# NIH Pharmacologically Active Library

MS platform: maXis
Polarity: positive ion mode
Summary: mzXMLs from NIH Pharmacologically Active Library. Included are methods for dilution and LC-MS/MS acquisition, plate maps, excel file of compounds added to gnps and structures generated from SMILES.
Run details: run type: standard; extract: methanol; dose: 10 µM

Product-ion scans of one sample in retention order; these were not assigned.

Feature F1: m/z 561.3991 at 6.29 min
- Short [0-5%]: 394.192, 346.927, 348.355, 357.147, 358.702, 463.239, 158.962
- Medium [5-25%]: 532.717, 246.212, 206.955, 415.855, 235.131, 291.214, 325.231, 433.320, 519.611, 333.019, 377.693, 479.146, 483.136, 197.049, 382.800, 448.385, 472.992, 503.121, 217.760, 371.756, 391.214, 370.713
- Tall [25-100%]: 561.394

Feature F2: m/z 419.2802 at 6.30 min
- Medium [5-25%]: 356.211, 325.235, 285.143, 96.952, 156.951, 147.116, 242.190, 280.064, 293.139, 174.091, 149.129, 267.046, 316.246, 198.976, 348.805, 348.742, 171.076, 239.130, 184.886, 253.862
- Tall [25-100%]: 419.275, 316.879, 404.260, 142.060, 408.340

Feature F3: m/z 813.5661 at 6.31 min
- Tall [25-100%]: 504.188, 375.260, 484.366, 233.915, 603.396, 581.836, 567.817, 335.147, 698.355, 289.150, 362.898, 652.746, 651.364, 707.219, 472.910, 246.968, 407.846, 537.390, 576.797, 402.961, 537.422, 561.418, 633.085, 792.124, 307.149, 481.396, 332.968, 344.802, 625.173, 477.292, 792.706, 747.249, 343.215, 456.972, 671.453, 813.555

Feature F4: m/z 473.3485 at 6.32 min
- Medium [5-25%]: 470.464, 146.104, 155.106, 221.086, 213.124, 226.948, 214.142, 302.922, 196.112, 287.859, 292.245, 471.336, 132.079, 105.073, 151.109, 275.285, 362.031, 202.110, 470.175, 218.999, 283.998, 405.173, 132.991, 335.946, 369.250, 53.067, 277.207, 357.806, 265.098, 403.209, 254.160, 290.858, 343.090, 386.853, 318.202
- Tall [25-100%]: 473.344

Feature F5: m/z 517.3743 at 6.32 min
- Short [0-5%]: 437.215, 446.150, 499.351, 350.249, 490.514, 382.080
- Medium [5-25%]: 264.830, 302.032, 175.989, 215.084, 227.155, 150.965, 294.249, 349.185, 341.175, 403.017, 197.088, 405.795, 408.204, 198.222, 302.835, 474.296, 249.015, 290.899, 329.340, 404.801, 508.946, 133.991, 65.012, 497.330, 150.096, 515.244
- Tall [25-100%]: 517.370

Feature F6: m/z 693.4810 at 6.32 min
- Medium [5-25%]: 633.486, 150.096, 638.817, 484.791, 220.935, 226.960, 577.634, 590.640, 190.956, 215.023, 179.108, 200.952, 250.963, 329.163, 414.225, 403.073, 313.223, 374.451, 414.197, 591.468, 302.209, 691.513, 272.910, 519.271, 684.148, 210.131, 244.871, 582.196
- Tall [25-100%]: 693.479, 182.012, 331.231, 361.213, 407.894, 467.817, 637.520, 155.067

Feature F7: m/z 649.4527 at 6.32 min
- Medium [5-25%]: 548.031, 220.941, 425.193, 306.134, 213.046, 248.864, 198.931, 603.391, 372.147, 391.836, 225.012, 255.759, 444.289, 264.156, 250.169, 413.262, 424.959, 437.407, 356.170, 595.395, 641.078, 208.150, 646.876, 247.049, 267.063, 373.158, 511.130, 544.268, 645.652, 647.438, 301.106, 526.625, 257.008, 341.238, 178.850
- Tall [25-100%]: 649.453

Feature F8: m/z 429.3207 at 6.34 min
- Medium [5-25%]: 343.654, 418.298, 369.423, 145.050, 101.949, 241.977, 392.096, 343.234, 311.289, 326.270, 407.285, 110.006, 173.134, 259.003, 333.154, 121.089, 407.794, 276.115, 355.187, 214.049, 162.939, 310.187, 195.096, 175.038, 293.239, 350.029, 413.282, 332.294, 384.922, 261.092, 214.874, 230.119, 312.298
- Tall [25-100%]: 429.322

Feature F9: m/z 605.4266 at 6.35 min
- Short [0-5%]: 487.064, 558.974, 540.125, 600.544, 603.108, 538.235
- Medium [5-25%]: 340.132, 218.966, 438.257, 301.146, 562.537, 170.117, 228.098, 408.268, 412.114, 248.902, 308.937, 488.449, 331.224, 452.063, 548.078, 603.367, 256.259, 403.205, 546.193, 597.262, 451.116, 300.688, 348.248, 578.538, 325.874, 470.766
- Tall [25-100%]: 605.421

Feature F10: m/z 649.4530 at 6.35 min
- Medium [5-25%]: 394.789, 222.901, 285.769, 580.805, 263.949, 412.781, 507.317, 647.451, 413.193, 491.864, 504.922, 415.186, 629.526, 427.779, 359.261, 386.227, 433.955, 552.069
- Tall [25-100%]: 649.450, 257.149, 277.135, 319.848, 463.120, 238.039, 561.376, 147.083, 342.062, 545.383, 271.157, 371.181, 185.081

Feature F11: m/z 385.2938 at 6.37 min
- Short [0-5%]: 186.850
- Medium [5-25%]: 343.226, 137.131, 224.893, 282.832, 236.145, 150.115, 383.279, 311.292, 152.090, 149.139, 332.130, 383.244, 102.090, 316.207, 172.082, 337.213, 266.140, 151.100, 202.104, 303.185, 268.717, 383.193, 293.689, 250.109, 163.020, 332.155
- Tall [25-100%]: 385.293

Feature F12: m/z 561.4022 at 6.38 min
- Short [0-5%]: 346.197, 305.143
- Medium [5-25%]: 458.130, 372.815, 238.150, 120.045, 322.816, 161.105, 93.057, 339.142, 368.417, 559.425, 422.329, 520.368, 203.107, 304.198, 281.104, 326.863, 406.171, 362.849, 406.324, 328.834, 551.236, 518.364, 301.147, 541.861, 311.363, 485.291, 326.107, 410.059, 519.361, 529.887, 479.259, 447.347
- Tall [25-100%]: 561.397

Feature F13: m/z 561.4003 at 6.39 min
- Medium [5-25%]: 559.378, 250.918, 421.802, 371.152, 329.036, 404.280, 317.868, 361.735, 397.268, 420.164, 472.780, 133.062, 418.733, 342.986, 379.175, 513.278, 233.142, 259.124, 240.869, 405.814, 338.830, 379.877, 305.243, 120.058, 412.214, 545.969, 265.011, 311.155, 359.241, 418.245, 246.893, 326.809, 249.178, 559.336, 541.601
- Tall [25-100%]: 561.394

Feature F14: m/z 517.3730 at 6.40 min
- Medium [5-25%]: 320.813, 279.814, 460.877, 304.198, 489.680, 408.280, 245.098, 265.137, 334.914, 403.196, 453.134, 129.940, 318.195, 251.145, 330.167, 436.371, 186.886, 363.168, 371.364, 444.285, 172.119, 229.037, 315.199, 343.215, 442.822, 245.157, 295.178, 444.797, 392.352, 172.900, 329.198, 389.240, 327.003, 173.086, 323.238
- Tall [25-100%]: 517.370

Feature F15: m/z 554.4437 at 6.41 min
- Medium [5-25%]: 284.275, 123.119, 441.366, 81.967, 87.874, 234.966, 320.927, 481.248, 128.109, 158.897, 128.951, 339.171, 443.468, 313.199, 333.259, 344.230, 133.046, 551.339, 285.278, 554.448, 48.950, 229.923, 294.908, 366.350, 412.813, 106.965, 263.167, 424.717, 286.163, 381.839, 405.927, 367.329
- Tall [25-100%]: 340.319, 283.266, 341.320, 102.088

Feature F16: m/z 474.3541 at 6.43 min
- Tall [25-100%]: 371.376, 170.951, 109.104, 162.013, 372.028, 398.833, 377.202, 225.849, 250.008, 331.927, 471.457, 344.898, 251.982, 394.405, 275.025, 201.070, 229.239, 330.167, 354.819, 150.135, 177.084, 236.249, 301.161, 195.936, 472.690, 415.308, 467.103, 326.399, 331.289, 229.070, 305.352, 433.056, 314.316, 412.874, 323.976, 331.953

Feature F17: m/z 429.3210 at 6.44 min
- Medium [5-25%]: 111.052, 427.055, 161.919, 73.086, 166.166, 258.894, 126.034, 221.139, 202.103, 311.300, 190.023, 217.109, 346.205, 346.927, 183.910, 227.077, 202.170, 315.146, 214.901, 351.218, 135.116, 427.256, 123.115, 165.006, 427.285, 128.059, 365.090, 254.157, 305.797, 157.151, 426.405, 265.326, 261.157, 363.286, 368.249
- Tall [25-100%]: 429.318

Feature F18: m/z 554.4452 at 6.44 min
- Medium [5-25%]: 275.851, 285.133, 184.894, 186.916, 284.253, 504.305, 512.391, 134.935, 298.202, 366.327, 427.137, 475.854, 123.111, 214.857, 432.932, 227.029, 102.092, 115.038, 123.949, 308.944, 194.854, 233.915, 263.911, 507.501, 552.378, 552.481, 554.443, 196.943, 252.883, 291.103, 212.112, 228.968, 283.154
- Tall [25-100%]: 340.324, 283.265, 341.327

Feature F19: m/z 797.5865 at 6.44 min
- Medium [5-25%]: 616.066, 315.242, 376.862, 136.078, 212.036, 468.881, 665.670, 226.948, 482.188, 685.326, 414.209, 546.793, 670.361, 494.741, 400.169, 484.910, 647.586
- Tall [25-100%]: 795.550, 797.585, 371.913, 556.807, 405.142, 573.737, 224.893, 456.794, 219.173, 366.696, 378.184, 158.965, 460.771, 795.658, 220.923, 206.895, 541.848, 548.791, 713.394

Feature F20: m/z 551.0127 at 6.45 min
- Tall [25-100%]: 283.271, 340.321, 424.213, 115.963, 548.330, 119.950, 102.091, 373.427, 189.200, 117.960, 369.212, 265.102, 157.093, 548.824, 469.748, 257.155, 441.258, 181.964, 159.012, 297.065, 341.330, 362.899, 362.929, 365.988, 549.341, 209.076, 453.944, 117.089, 335.017, 420.226, 444.319, 148.981, 468.386, 506.229, 545.063, 433.006

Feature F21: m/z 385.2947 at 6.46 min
- Medium [5-25%]: 133.104, 120.978, 180.994, 291.065, 310.209, 277.168, 350.212, 136.073, 159.118, 108.998, 307.240, 162.903, 196.156, 299.062, 131.084, 313.364, 313.255, 339.076, 221.142, 157.011, 233.082, 240.197
- Tall [25-100%]: 385.295, 309.208, 98.060

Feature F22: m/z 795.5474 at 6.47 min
- Medium [5-25%]: 560.142, 358.284, 191.143, 259.160, 793.228, 421.806, 663.397, 177.111, 231.901, 309.200, 519.929, 651.801, 219.170, 579.932, 343.876, 591.943, 99.084, 165.088, 224.139, 379.191, 366.331, 604.829, 255.909, 707.177, 412.849, 579.060, 310.044, 361.278, 641.043, 642.425, 463.810, 620.857, 683.628, 551.330, 348.976
- Tall [25-100%]: 795.539

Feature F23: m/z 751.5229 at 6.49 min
- Short [0-5%]: 245.179, 491.391, 411.302, 705.521, 290.007, 672.460, 235.177, 244.871, 280.921, 343.112, 462.417, 377.198, 545.374, 553.711, 749.699, 436.338, 519.121, 711.406, 184.886, 209.030, 218.931
- Medium [5-25%]: 406.188, 467.374, 729.978, 345.775, 399.063, 281.075, 177.126, 494.931, 484.953, 689.312, 379.214, 546.295, 297.230, 343.813
- Tall [25-100%]: 751.514

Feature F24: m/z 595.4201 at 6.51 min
- Medium [5-25%]: 123.119, 131.102, 221.145, 204.969, 148.884, 291.191, 325.267, 408.859, 554.362, 591.366, 143.101, 270.891, 307.225, 540.324, 236.173, 279.142, 307.180, 509.282, 249.055, 279.056, 161.026, 311.243, 139.068, 525.301, 282.230, 283.264, 368.344, 354.935, 509.147, 165.110, 173.016, 561.564, 592.397, 239.879
- Tall [25-100%]: 309.205, 310.200

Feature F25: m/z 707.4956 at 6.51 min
- Short [0-5%]: 107.966, 166.158, 528.129, 123.115, 432.409, 421.246, 526.287, 220.938, 309.212, 49.939, 184.889, 255.122, 396.855, 335.173, 385.234, 366.906, 569.886, 662.468, 630.799, 264.153, 704.685, 354.290, 228.203, 630.264, 244.774, 301.140, 377.174, 436.990, 450.836, 526.397, 301.935, 331.967, 332.184
- Medium [5-25%]: 525.297, 705.441
- Tall [25-100%]: 707.488

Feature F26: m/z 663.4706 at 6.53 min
- Short [0-5%]: 481.252, 552.324, 579.865, 309.207, 223.909, 349.173, 102.106, 431.826, 298.893, 516.544, 656.392, 441.207, 607.843, 92.057, 244.006, 555.534, 492.928, 644.590, 154.992, 298.831, 661.414, 263.087, 440.206, 551.330, 618.538, 383.143, 513.265, 163.091, 323.067, 625.571, 212.967, 579.702, 620.643
- Medium [5-25%]: 439.208, 495.259
- Tall [25-100%]: 663.465

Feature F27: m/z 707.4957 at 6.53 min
- Medium [5-25%]: 120.001, 127.007, 158.970, 221.130, 459.977, 705.334, 289.201, 481.065, 278.189, 306.905, 625.309, 499.209, 389.201, 405.722, 445.448, 471.232, 573.665, 301.078, 312.058, 477.161, 526.310, 347.969, 496.269, 661.465, 336.760, 392.171, 482.703, 628.113
- Tall [25-100%]: 707.491, 672.434, 192.097, 621.412, 515.798, 525.279, 369.277, 368.356

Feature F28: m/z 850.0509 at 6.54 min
- Medium [5-25%]: 675.993, 462.978, 226.954, 559.458, 330.254, 245.017, 319.927, 643.126, 186.119, 228.925, 696.321, 242.984, 540.555, 614.446, 543.999, 310.896, 362.929, 807.733, 236.944, 587.635, 801.298, 339.952, 471.271, 477.718, 479.865, 193.005, 651.084, 664.427, 382.675, 523.939, 648.624, 709.274, 848.353, 330.920, 549.640
- Tall [25-100%]: 808.008

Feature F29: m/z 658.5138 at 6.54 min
- Tall [25-100%]: 146.034, 515.734, 184.897, 370.816, 376.904, 140.086, 366.856, 133.081, 310.204, 175.960, 438.190, 371.084, 475.133, 184.161, 311.198, 483.836, 301.279, 310.086, 212.152, 316.975, 424.730, 495.254, 382.173, 576.410, 195.137, 403.053, 480.249, 223.861, 289.278, 544.509, 588.316, 346.786, 555.839, 615.745, 629.141, 348.824

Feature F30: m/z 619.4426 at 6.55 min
- Short [0-5%]: 437.229, 222.996, 401.751, 605.951, 617.482, 617.291, 544.394, 584.465, 135.005, 292.126, 357.193, 374.405, 391.190, 512.283, 346.030, 411.023, 479.159, 344.802, 401.472, 457.206, 533.012, 601.925, 307.191, 374.012, 456.943, 617.598, 580.109, 76.030, 296.863, 170.083, 275.137, 438.233, 490.254, 496.961, 510.577
- Tall [25-100%]: 619.440

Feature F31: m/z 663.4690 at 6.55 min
- Medium [5-25%]: 439.198, 495.257, 315.171, 598.488, 383.130, 344.027, 327.068, 551.334, 329.231, 533.972, 286.917, 339.314, 385.230, 481.248, 655.475, 655.989, 317.755, 351.849, 440.184, 479.233, 493.931, 504.716, 624.760, 284.915, 319.219, 383.158, 449.245, 581.284, 608.382, 621.392, 561.678, 266.175, 370.835, 381.023, 437.224
- Tall [25-100%]: 663.463

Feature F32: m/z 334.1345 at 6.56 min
- Medium [5-25%]: 161.100, 189.044, 235.085, 252.833, 272.065, 144.052, 193.022
- Tall [25-100%]: 266.130, 281.146, 145.062, 238.168, 148.074, 186.091, 168.088, 179.065, 222.058, 223.139, 253.141, 245.828, 248.114, 92.905, 332.333, 171.154, 222.099, 283.261, 147.083, 282.153, 319.112, 135.118, 75.042, 188.109, 91.061, 156.017, 169.064, 170.057, 200.098

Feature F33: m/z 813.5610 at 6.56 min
- Medium [5-25%]: 329.235, 356.110, 576.601, 680.317, 214.131, 328.906, 603.044, 317.908, 546.323, 647.104, 790.674, 802.859, 349.921, 449.363, 301.137, 309.210, 548.353, 565.112, 619.444, 471.310, 498.347, 810.524
- Tall [25-100%]: 813.563, 309.186, 634.013, 252.848, 280.901, 299.189, 721.341, 433.719, 289.214, 537.383, 811.511, 613.943, 809.522, 45.061

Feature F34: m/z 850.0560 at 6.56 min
- Medium [5-25%]: 527.732, 569.493, 175.987, 184.889, 519.511, 564.975, 677.973, 445.112, 585.524, 456.003, 791.777, 339.905, 520.051, 313.072, 480.847, 596.688, 475.159, 507.792, 672.000, 368.199, 571.094, 465.259, 466.871, 675.974, 363.202, 778.571, 307.020
- Tall [25-100%]: 807.997, 809.004, 351.849, 423.844, 391.312, 317.947, 551.986, 809.059, 810.015

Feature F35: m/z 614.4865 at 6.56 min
- Tall [25-100%]: 256.240, 261.028, 200.901, 195.797, 218.863, 289.177, 415.218, 133.088, 177.108, 611.352, 148.933, 219.116, 375.399, 294.922, 565.950, 311.300, 154.020, 270.086, 370.977, 503.268, 262.880, 437.278, 261.176, 368.333, 327.248, 401.983, 371.226, 584.321, 384.871, 248.826, 313.896, 474.778, 571.394, 350.197, 375.430, 427.235

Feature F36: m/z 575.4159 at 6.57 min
- Short [0-5%]: 393.205, 425.817, 401.273, 472.465, 111.119, 407.271, 263.142, 531.359, 425.029, 572.603, 573.392, 131.949, 572.327, 550.793, 300.095, 430.066, 535.394, 123.124, 296.136, 451.995, 187.068, 276.059, 297.244, 349.270, 365.908, 316.182, 359.442, 271.977, 406.236, 274.804, 515.671, 561.348, 567.917, 572.546, 309.203
- Tall [25-100%]: 575.411

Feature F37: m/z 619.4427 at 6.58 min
- Short [0-5%]: 389.775, 518.731, 173.100, 392.924, 288.007, 582.216, 617.870, 617.441, 445.288, 361.195, 599.979, 438.232, 461.652, 218.204, 287.113, 577.734, 519.116, 175.140, 242.851, 256.029, 516.105, 562.556, 322.209, 385.183, 554.803
- Medium [5-25%]: 334.729, 416.468, 234.866, 189.132, 293.099, 133.973, 262.925, 289.153, 301.158, 535.302
- Tall [25-100%]: 619.439

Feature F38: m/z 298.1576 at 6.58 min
- Medium [5-25%]: 123.078, 273.867, 106.073, 116.055, 124.939, 161.083, 184.116, 214.221
- Tall [25-100%]: 242.092, 213.076, 199.056, 136.053, 243.099, 135.116, 171.076, 196.085, 156.891, 124.062, 108.048, 123.060, 168.928, 200.058, 105.071, 134.109, 181.160, 209.036, 184.080, 195.073, 240.079, 137.054, 149.070, 214.090, 210.090, 284.149, 150.052, 214.100

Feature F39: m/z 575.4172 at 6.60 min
- Short [0-5%]: 290.705, 478.946, 133.087, 319.998, 324.095, 393.205, 220.932, 106.004, 305.143, 234.125, 265.005, 442.425, 546.392, 373.265, 117.960, 249.860, 436.263, 476.054, 492.358, 572.022, 306.253, 484.677, 560.514, 407.263, 391.187, 453.156, 523.802, 279.232, 573.409, 453.702, 369.813, 295.134, 504.224, 517.911
- Medium [5-25%]: 572.651
- Tall [25-100%]: 575.412

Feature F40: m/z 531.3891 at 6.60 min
- Short [0-5%]: 413.229, 318.941, 148.105, 272.719, 295.784, 237.953, 529.429, 202.082, 368.310, 247.218, 247.109, 310.191, 373.658, 477.388, 204.770, 349.155, 523.971, 156.899, 349.185, 429.848, 251.099, 362.243, 386.176, 529.388, 307.124, 429.279, 280.121, 456.972
- Medium [5-25%]: 177.978
- Tall [25-100%]: 531.386
